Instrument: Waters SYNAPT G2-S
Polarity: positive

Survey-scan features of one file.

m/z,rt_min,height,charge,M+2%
411.266,22.29,2.5e2,-,-
512.407,22.29,2.4e2,-,-
399.245,22.29,2.2e2,-,-
725.508,22.29,4.6e2,2,-
522.379,22.29,4.6e2,-,-
95.085,22.29,2.6e2,-,-
363.309,22.29,2.2e2,-,-
551.625,22.30,3.7e2,-,-
311.291,22.30,2.5e2,-,-
226.214,22.30,2.3e2,-,-
441.318,22.30,2.9e2,-,-
354.281,22.31,2.8e2,-,-
415.272,22.32,2.1e2,-,-
653.564,22.32,4.4e2,-,-
665.514,22.32,2.1e2,-,-
493.382,22.32,2.6e2,-,-
663.447,22.32,2.4e2,-,-
579.655,22.32,2.3e2,-,-
566.383,22.33,3.6e2,-,-
704.500,22.33,2.5e2,-,-
888.595,22.33,2.4e2,-,-
270.277,22.34,4.0e2,-,-
312.322,22.34,2.8e2,-,-
667.544,22.34,2.6e2,-,-
740.627,22.34,2.2e2,-,-
577.433,22.34,3.9e2,2,-
673.533,22.34,3.9e2,1,-
689.512,22.34,2.4e2,-,-
592.121,22.35,2.6e2,-,-
597.325,22.35,2.3e2,-,-
522.593,22.35,2.2e2,-,-
722.542,22.35,4.1e2,-,-
703.994,22.35,2.9e2,-,-
623.465,22.35,2.6e2,-,-
599.272,22.35,2.4e2,-,-
644.486,22.35,2.2e2,-,-
673.542,22.35,3.4e2,-,-
150.025,22.35,2.8e2,-,-
665.503,22.35,2.6e2,-,-
394.292,22.35,2.6e2,-,-
